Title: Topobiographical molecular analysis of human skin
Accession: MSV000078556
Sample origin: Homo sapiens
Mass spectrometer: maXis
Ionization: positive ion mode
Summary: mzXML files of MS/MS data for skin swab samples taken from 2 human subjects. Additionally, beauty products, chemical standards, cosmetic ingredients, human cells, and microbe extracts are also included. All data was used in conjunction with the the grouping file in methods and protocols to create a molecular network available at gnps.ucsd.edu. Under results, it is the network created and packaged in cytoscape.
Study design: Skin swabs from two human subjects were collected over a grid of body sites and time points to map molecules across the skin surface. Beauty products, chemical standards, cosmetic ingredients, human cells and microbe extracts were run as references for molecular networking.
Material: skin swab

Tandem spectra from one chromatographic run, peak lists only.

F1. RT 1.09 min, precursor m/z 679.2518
strong (>30%): 337.1007 365.1334
medium (5-30%): 338.1044 366.1356 367.1454 467.0650
weak (<5%): 210.9642 317.1725 336.1907 339.2232 358.1967 370.2126 423.1696 456.9925 548.0316 613.4728 637.3270

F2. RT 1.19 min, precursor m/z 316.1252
strong (>30%): 105.0336 149.0586
medium (5-30%): 106.0365 121.0680 135.0848 148.1630 150.0630 151.9966 177.0867 178.0873 183.0806 225.9845 236.9546 280.2245 289.0392 314.1559
weak (<5%): 107.0398 233.0778

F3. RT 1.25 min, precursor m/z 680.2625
strong (>30%): 337.1006 365.1346
medium (5-30%): 144.0227 149.0598 163.0745 217.0457 232.9261 265.0659 302.0747 327.0851 338.0984 338.1060 339.1020 363.1733 366.1380 367.1357 639.4975 659.5265

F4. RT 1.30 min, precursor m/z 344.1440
strong (>30%): 105.0330 163.0735
medium (5-30%): 95.0791 106.0352 136.0756 145.0170 164.0775 165.0838 181.0526 184.0998 233.1537 247.0929 269.2579 274.1325 295.1383 305.0536 319.0555 327.0383

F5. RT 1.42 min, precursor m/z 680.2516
strong (>30%): 337.1027 365.1335 366.1375
medium (5-30%): 199.1420 251.0527 253.0191 269.0296 319.1833 338.1040 356.9147 366.2165 367.1490 417.1748 439.2036 483.0982 626.4176 637.3474 637.5281

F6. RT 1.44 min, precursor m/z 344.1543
strong (>30%): 105.0324 163.0736
medium (5-30%): 164.0752
weak (<5%): 106.0361 132.9742 183.0964 194.9474 245.1124 269.1111 273.0162 294.1895 301.0527

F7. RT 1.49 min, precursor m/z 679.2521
strong (>30%): 337.1028 365.1326 366.1398
medium (5-30%): 308.1275 337.0515 338.1033 339.1114 341.2327 367.1415 451.1333 530.2131 618.7481
weak (<5%): 595.4237

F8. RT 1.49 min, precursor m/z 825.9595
strong (>30%): 825.9628
medium (5-30%): 122.9919 191.9609 229.9468 245.8922 247.9335 252.9242 253.9433 261.9032 263.8984 335.8942 365.1308 386.9500 469.0177 531.9909 563.9420 581.9333 693.9451

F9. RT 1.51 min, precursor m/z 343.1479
strong (>30%): 105.0325 163.0741
medium (5-30%): 106.0363 164.0757 255.0630 267.1935 341.2621
weak (<5%): 281.1072 325.1462 327.0706

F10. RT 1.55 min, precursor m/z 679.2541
strong (>30%): 337.1026 365.1335
medium (5-30%): 105.0335 163.0694 281.0805 315.0092 338.1041 366.1377 368.7603 382.9323 472.4556 572.9197 631.2235
weak (<5%): 144.9595 181.0499 367.1394 393.1461 501.2030

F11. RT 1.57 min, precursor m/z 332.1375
strong (>30%): 105.0321 149.0578
medium (5-30%): 144.0824 150.0605 171.0930 245.2245 285.9413 290.9759 303.1745 313.2017 315.1117
weak (<5%): 173.1396 193.1556 202.0367 289.0967 312.9520

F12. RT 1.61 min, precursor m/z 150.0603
strong (>30%): 105.0331
medium (5-30%): 116.0552 123.0824 125.0333 131.9285 132.0041 135.0756 138.0541 147.0447 148.1195

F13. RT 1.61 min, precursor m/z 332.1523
strong (>30%): 105.0303 149.0588
medium (5-30%): 135.0825 150.0599 151.0619 315.2811
weak (<5%): 167.0721 186.0138 295.0803 299.0312 313.3073

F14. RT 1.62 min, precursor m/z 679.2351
strong (>30%): 337.1032 365.1338 366.1373
medium (5-30%): 338.1061 367.1420
weak (<5%): 191.0475 270.0938 291.9398 313.1102 345.1517 401.2531 426.9160 430.8274 449.1425 467.0478 529.3667 574.9489 630.4746

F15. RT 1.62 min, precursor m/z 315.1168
strong (>30%): 149.0592
medium (5-30%): 105.0326 106.0355 149.0210 150.0645 153.0500 167.0721 177.0894 200.1449 253.2500 273.1246 294.0941
weak (<5%): 223.0607 245.0720 247.1336 257.2427 296.9959 313.1524

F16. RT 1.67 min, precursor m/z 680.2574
strong (>30%): 337.1013 365.1332
medium (5-30%): 338.1061 339.1084 366.1353
weak (<5%): 241.1073 331.2134 335.8917 363.2906 367.1425 380.7721 387.1064 425.1471 495.0926 524.9523 533.1608 597.9374

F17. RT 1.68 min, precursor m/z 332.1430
strong (>30%): 149.0588
medium (5-30%): 105.0321 106.0370 136.1197 150.0607 151.0617 160.9765 182.0705 211.0162 261.8839 270.0904 277.1809 309.8644 313.0679
weak (<5%): 218.0867 317.1795

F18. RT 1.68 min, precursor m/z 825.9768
strong (>30%): 825.9682
medium (5-30%): 174.0012 235.9732 238.9450 245.8898 247.9343 252.9284 259.9474 263.9027 265.8901 330.9617 337.9609 338.8912 345.9663 375.9111 557.1401 565.9645 693.9395

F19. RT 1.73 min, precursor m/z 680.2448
strong (>30%): 337.1036 365.1333
medium (5-30%): 338.1080 339.1075 366.1342 388.1162
weak (<5%): 265.0444 275.0038 281.1837 307.2660 369.9561 372.2426 379.0382 400.2339 400.9342 434.7606 491.0266 507.1669

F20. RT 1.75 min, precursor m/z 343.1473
strong (>30%): 105.0322 163.0741
medium (5-30%): 106.0363 138.9877 164.0777 301.1008 317.0626 341.1752
weak (<5%): 181.0498 191.0007 289.0255 312.9940 324.1825 341.0527 341.2620 341.3141

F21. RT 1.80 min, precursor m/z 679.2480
strong (>30%): 337.1030 365.1325
medium (5-30%): 338.1122 366.1371 367.1418
weak (<5%): 163.0338 238.9480 241.1381 299.9703 331.9570 353.1048 368.7143 414.9967 421.0167 602.0475 637.5377

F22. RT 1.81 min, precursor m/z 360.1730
strong (>30%): 163.0733
medium (5-30%): 105.0318 162.8333 164.0799 165.0786 181.0471 297.1910 302.0710
weak (<5%): 106.0343 116.0524 118.9011 226.0949 247.0803 311.1219 331.2185 350.2228

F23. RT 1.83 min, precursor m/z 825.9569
strong (>30%): 825.9653
medium (5-30%): 106.0343 229.9209 234.9633 263.9004 265.8820 337.8931 339.3181 357.9068 358.9117 396.8879 431.9406 467.9373 469.9135 508.1837 582.9276 693.9559 822.0165

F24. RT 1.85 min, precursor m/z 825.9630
strong (>30%): 825.9641
medium (5-30%): 823.0086
weak (<5%): 593.3033 597.1595 658.5817 677.6002 693.9390 697.0836 697.1361 723.0847 813.3409 822.0168 823.3264

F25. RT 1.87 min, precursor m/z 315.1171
strong (>30%): 149.0586
medium (5-30%): 105.0334 105.0620 106.0342 149.0961 150.0607 157.0828 177.0865 200.1025 217.0221 221.0463 221.0887 257.2489 269.1370 297.1464 313.2070
weak (<5%): 172.1128 255.2375

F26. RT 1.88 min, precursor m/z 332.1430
strong (>30%): 149.0585
medium (5-30%): 105.0330 137.0583 150.0643 191.0419 241.0732 260.9676 276.1093 277.1245 281.1337 289.1640 293.0771 293.2421
weak (<5%): 106.0385 120.0812 167.0694 260.0594 290.0200

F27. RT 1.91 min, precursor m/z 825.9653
strong (>30%): 825.9625
weak (<5%): 338.9593 404.8650 523.3225 599.4160 693.9585 786.9266 822.0164 823.0284 824.0101

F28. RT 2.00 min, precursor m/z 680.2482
strong (>30%): 337.1007 365.1334
medium (5-30%): 205.0802 240.9838 256.1086 277.9759 291.0843 338.1052 339.1122 356.9259 366.1387 366.1892 367.1297 369.2185 372.0816 383.1540 502.2405 637.3422

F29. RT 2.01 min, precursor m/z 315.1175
strong (>30%): 105.0329 149.0585
medium (5-30%): 111.1136 122.0654 148.9142 150.0606 166.0610 175.1071 177.0877 200.1045 203.1119 221.0503 226.9898 247.0023 272.0839 283.0885 299.0826 313.1632

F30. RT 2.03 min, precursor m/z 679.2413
strong (>30%): 337.1026 365.1337
medium (5-30%): 246.9897 261.9996 266.1772 267.0927 282.1180 338.1024 341.1224 366.1342 367.0936 367.1371 368.1534 375.2213 425.0691 493.0861 519.1467 637.5629

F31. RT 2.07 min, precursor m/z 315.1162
strong (>30%): 105.0306 149.0578
medium (5-30%): 117.0634 150.0611 151.0740 173.0636 177.0911 199.0943 205.1258 250.0299 251.0842 263.0924 277.1213 281.1056 294.9948 295.1501 299.1102 313.1571

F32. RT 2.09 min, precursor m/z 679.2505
strong (>30%): 337.1065 365.1326 366.1399
medium (5-30%): 219.9521 273.0296 289.1068 297.1295 318.9915 324.9993 338.1064 373.0104 448.5064 467.0177 467.1896 475.1301 497.1387 511.5376 635.3112

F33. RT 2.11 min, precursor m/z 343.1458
strong (>30%): 105.0325 163.0745
medium (5-30%): 164.0789 182.0495 185.0767 341.2708
weak (<5%): 123.0452 177.0012 181.0820 207.1325 211.0566 273.0621 273.1541 280.8572 295.0563 322.2489 327.0795 340.2492

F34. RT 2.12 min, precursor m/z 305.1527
strong (>30%): 137.0579 305.1555
medium (5-30%): 94.0396 111.0801 136.9886 138.0603 139.0416 148.9918 167.1414 181.1114 205.0859 257.0737 262.9113 265.0497 276.0533 277.0717 303.0810
weak (<5%): 116.0524

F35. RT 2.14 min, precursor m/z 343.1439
strong (>30%): 105.0325 163.0748 164.0768
medium (5-30%): 106.0360 110.9753 160.9891 163.0262 172.1155 217.0778 245.0906 261.0159 283.0104 293.1742 303.0533 323.1346 323.2477 340.2509 341.2569

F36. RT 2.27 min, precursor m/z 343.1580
strong (>30%): 105.0333 163.0745
medium (5-30%): 133.0853 164.0798 211.0739 283.1683 323.2457 327.2015 328.1986
weak (<5%): 106.0302 157.0181 167.0180 181.0515 259.0666 268.0619 278.1151 341.1262 341.2602

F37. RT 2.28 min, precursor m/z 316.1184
strong (>30%): 149.0591
medium (5-30%): 105.0327 106.9781 133.0842 150.0630 151.0696 158.9924 177.0912 181.0552 183.0967 185.1064 203.0240 218.8713 227.0796 241.1443 251.0889 257.2522 312.0345

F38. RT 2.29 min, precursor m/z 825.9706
strong (>30%): 825.9633
medium (5-30%): 97.0296 181.0445 191.9526 237.9135 245.8960 263.9034 321.9169 337.8972 355.9049 360.8969 431.9214 441.9619 479.0426 488.9318 581.9259 693.9632 695.9557

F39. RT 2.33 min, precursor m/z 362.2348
strong (>30%): 105.0337 163.0734 362.2399
medium (5-30%): 106.0352 116.0459 163.0261 164.0748 165.0837 199.0549 243.1030 319.1688 321.0577 328.1680
weak (<5%): 191.0199 215.0875 219.1036 250.0706 321.1360

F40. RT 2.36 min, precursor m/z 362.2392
strong (>30%): 105.0319 163.0733 362.2393
medium (5-30%): 91.0554 164.0754 263.1336
weak (<5%): 106.0365 129.0555 132.9535 147.0442 162.0629 165.0891 208.9907 255.0882 273.1441 294.7011 333.1317 337.2047

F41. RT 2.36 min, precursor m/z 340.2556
strong (>30%): 105.0332 163.0743 322.2451 338.1057 340.2567
medium (5-30%): 227.1770 323.2462
weak (<5%): 95.0578 113.1049 164.0813 173.0400 199.0886 204.9378 240.2436 250.0833 267.0764 270.0805 337.1014

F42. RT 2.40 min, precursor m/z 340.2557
strong (>30%): 163.0744 322.2477 338.1058 340.2567
medium (5-30%): 104.9989 105.0329 114.0902 181.0491 197.0544 269.9793 278.0057 307.2033 323.2520 337.0974
weak (<5%): 159.1078 227.1755 229.0162 325.1283

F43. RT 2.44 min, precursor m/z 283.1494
strong (>30%): 281.1359 283.1500
medium (5-30%): 93.0717 101.0599 114.0904 139.1129 160.1301 189.1260 201.1812 207.0952 208.0376 226.1070 227.1755 243.2359 248.1327 261.0898 265.1413 281.0924

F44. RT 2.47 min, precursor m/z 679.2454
strong (>30%): 365.1332
medium (5-30%): 137.0561 283.1577 337.1023 338.1037 339.1280 366.1356 367.1419 391.1028 430.1261 618.7977
weak (<5%): 181.0472 215.0235 252.0334 314.1982 379.2065 468.1697 513.1036

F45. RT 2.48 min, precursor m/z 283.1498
strong (>30%): 281.1331 283.1523
medium (5-30%): 95.0481 103.0765 107.0864 135.1180 165.0977 177.1626 187.0755 191.1877 193.0588 199.1055 206.0751 219.1420 227.0766 243.2297 251.0832 265.1405

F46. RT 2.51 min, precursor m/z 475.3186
strong (>30%): 475.3209
medium (5-30%): 133.0472 177.1069 211.0768 235.0914 263.1312 265.1362 266.1155 281.1037 303.1985 329.1592 337.1002 356.1112 359.0436 359.1604 385.1568 455.2456 459.2789

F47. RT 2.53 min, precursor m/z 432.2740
strong (>30%): 133.0846 415.2516
medium (5-30%): 177.1129 183.0645 221.1394 225.1125 255.0312 283.1709 290.1759 303.0881 305.1230 309.1893 362.1773 371.2212 399.1568 416.2515 430.2083 432.2738

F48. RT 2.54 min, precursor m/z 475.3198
strong (>30%): 475.3232
medium (5-30%): 127.0398 199.0185 233.0625 241.1536 261.1002 263.1411 267.1523 279.1405 295.0956 297.1534 320.1003 341.0601 347.1342 377.2499 432.0826 455.3462 459.2943

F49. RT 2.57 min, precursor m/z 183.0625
strong (>30%): 123.0430 140.0435 155.0714 183.0630
medium (5-30%): 95.0484 97.9667 107.0872 121.0962 123.0778 124.0464 137.0957 141.9553 153.0535 163.0796 167.1052 168.0294 181.0484 181.1034

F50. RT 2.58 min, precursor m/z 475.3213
strong (>30%): 475.3235
medium (5-30%): 155.0661 163.0339 164.0789 176.0925 197.0126 237.1016 240.0558 247.0304 255.0852 277.0618 297.1474 315.1116 320.1004 320.1537 459.2883 460.2738 473.1967

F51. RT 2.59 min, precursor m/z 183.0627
strong (>30%): 123.0429 155.0684 181.0484
medium (5-30%): 95.0476 97.0648 97.9685 113.9593 121.1008 123.0777 125.0188 140.0458 149.0938 153.0519 154.0576 159.9664 167.1389 170.0536 183.0639

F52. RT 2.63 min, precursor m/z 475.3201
strong (>30%): 475.3238
medium (5-30%): 133.0853 177.1124 211.0754 237.0935 267.1498 423.2349 459.2788 473.1851
weak (<5%): 123.0536 205.0802 221.1351 279.1338 285.1013 297.1500 319.0838 461.2819 464.2891

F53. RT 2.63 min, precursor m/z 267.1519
strong (>30%): 249.1097 265.1411 267.1553
medium (5-30%): 114.0426 115.0529 127.1115 145.0599 173.0635 190.0613 191.0654 193.0229 206.0967 207.0963 209.1130 231.1396 250.1133 251.2018 265.1136

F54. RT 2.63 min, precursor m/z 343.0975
strong (>30%): 105.0320 163.0748 181.0480
medium (5-30%): 97.0296 122.0346 123.0735 126.8964 145.0481 151.0349 164.0781 173.0741 185.0821 255.1900 263.1516 268.0261 309.1269 341.1555 341.1914

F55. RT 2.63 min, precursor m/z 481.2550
strong (>30%): 481.2616
medium (5-30%): 131.0735 146.0771 187.0755 199.0522 225.0849 229.1125 249.0796 267.1488 279.1173 280.1646 322.1010 329.1017 421.2413 427.0186 437.1352 479.1814 479.3198

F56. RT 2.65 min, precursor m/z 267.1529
strong (>30%): 249.1095 267.1560
medium (5-30%): 105.0682 115.0555 128.0591 129.0656 131.0518 145.0649 173.0593 189.0905 204.0794 205.0859 207.1007 215.1227 231.1339 250.1187 265.1014 265.1393

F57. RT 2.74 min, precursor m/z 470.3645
strong (>30%): 453.3427 454.3499
medium (5-30%): 113.1061 114.0909 145.0672 151.0362 209.1172 211.1028 230.1428 231.0546 287.0989 295.0187 301.0952 355.0803 359.1643 376.0847 386.1604 427.1788

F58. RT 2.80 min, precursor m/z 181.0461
strong (>30%): 181.0482
medium (5-30%): 101.0947 105.0702 107.0501 107.0704 108.0708 109.0236 110.0353 123.0440 137.0537 138.8846 147.0437 153.0533 160.0546 160.0737 161.0564 163.1321 179.0687

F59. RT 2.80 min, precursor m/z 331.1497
strong (>30%): 105.0328 149.0586
medium (5-30%): 128.0659 137.0574 150.0600 151.0750 165.0659 181.0551 189.0699 189.0869 196.0816 209.1191 233.0959 237.0892 240.0988 255.1001 287.1232 301.1322

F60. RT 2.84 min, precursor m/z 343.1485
strong (>30%): 163.0742
medium (5-30%): 105.0329 118.9445 127.1137 137.0584 143.1031 164.0766 181.0464 185.1107 267.1559 294.1656 317.0627 323.1120 325.0924
weak (<5%): 150.9751 201.0910 295.1178 341.1115

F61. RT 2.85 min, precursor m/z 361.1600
strong (>30%): 163.0747
medium (5-30%): 105.0328 109.0693 164.0781 181.0850 189.0913 285.1068 361.1566
weak (<5%): 130.0422 161.0598 185.1152 212.0949 223.1274 231.0728 233.1416 257.1184 317.1350 343.1588

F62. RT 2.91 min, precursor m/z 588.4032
strong (>30%): 588.4083
medium (5-30%): 139.0721 143.0723 153.0118 208.1839 247.0898 263.0789 267.1610 284.1186 337.1050 377.1805 399.1833 401.1136 415.1615 471.2249 517.5085 543.2111 570.3974

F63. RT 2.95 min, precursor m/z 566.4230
strong (>30%): 114.0903 566.4260
medium (5-30%): 96.0795 113.1064 209.1633 226.1890 227.1936 251.1251 267.1566 307.1579 322.2501 453.3530 548.4100 563.2321
weak (<5%): 210.1709 337.0972 365.1326 404.4973

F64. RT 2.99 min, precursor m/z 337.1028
strong (>30%): 337.1031
medium (5-30%): 335.1846
weak (<5%): 95.0481 115.0927 155.1081 187.0781 212.1700 221.1537 227.0616 245.1212 245.2368 277.1146 283.1808 289.1438 301.0869 307.0986 317.2183 335.2344

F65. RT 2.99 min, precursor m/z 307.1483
strong (>30%): 307.1493
medium (5-30%): 109.0775 138.1031 167.0694 211.0692 215.0467 224.0934 233.1171 245.0639 248.0719 254.8692 291.0989 305.1409
weak (<5%): 103.0542 180.0293 201.1112 207.1008 267.1544

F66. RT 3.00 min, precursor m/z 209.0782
strong (>30%): 149.0585 177.0534 191.0690 209.0799
medium (5-30%): 97.9935 103.0502 105.0308 119.0507 121.0625 131.0482 145.0266 145.0977 147.0435 153.0491 178.0574 181.0850 192.0707 207.1346

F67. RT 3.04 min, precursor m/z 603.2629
strong (>30%): 227.0578 245.0680 415.1614
medium (5-30%): 209.0475 228.0614 246.0702 263.0790 416.1642 417.1641 433.1713
weak (<5%): 171.0305 181.0512 191.0335 192.0407 264.0777 281.0803 413.2503 434.1760

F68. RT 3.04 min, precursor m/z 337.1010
strong (>30%): 337.1027
medium (5-30%): 121.1007 335.1801
weak (<5%): 109.0256 125.0576 132.0906 135.0408 149.0597 183.0644 199.1250 227.1274 249.1377 265.0883 280.2277 301.1644 304.1443 322.2701 335.1445

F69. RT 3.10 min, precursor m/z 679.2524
strong (>30%): 337.1037 365.1348 366.1376
medium (5-30%): 190.1005 283.0839 335.1826 338.1079 339.1184 361.1223 365.1889 655.1371 662.4868
weak (<5%): 340.1793 367.2422 397.2088 586.8079 613.1622 677.7037

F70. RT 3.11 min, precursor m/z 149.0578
strong (>30%): 105.0321 149.0587
medium (5-30%): 106.0355
weak (<5%): 113.9608 116.0566 129.0555 132.0038 136.0454 147.0446

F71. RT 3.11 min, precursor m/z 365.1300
strong (>30%): 365.1344
medium (5-30%): 363.1262
weak (<5%): 141.0579 149.0573 155.0611 181.0622 195.0917 200.2122 215.0175 237.1596 239.1324 243.0969 250.0832 261.1089 265.1013 267.0829 274.0550 363.1719

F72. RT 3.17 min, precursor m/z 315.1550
strong (>30%): 107.0476 133.0631 149.0579
medium (5-30%): 105.0315 105.0689 121.0614 141.0691 150.0614 150.9835 151.0752 193.1002 237.0874 265.9826 279.1330 281.1642 287.0348 295.0486 297.1446

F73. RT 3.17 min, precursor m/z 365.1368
strong (>30%): 365.1334
medium (5-30%): 137.0553
weak (<5%): 127.0779 131.0872 135.0478 150.0737 162.0655 164.0814 211.0624 243.0989 258.0837 267.0948 273.1508 300.0874 307.1545 327.1101 348.1424 363.1765

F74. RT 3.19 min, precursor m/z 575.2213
strong (>30%): 365.1342
medium (5-30%): 149.0583 233.0795 363.0380 366.1374 381.0414
weak (<5%): 195.1389 209.1172 253.0380 261.1014 295.1348 309.1683 337.1035 348.1906 364.0981 365.1915 367.1397 462.6710
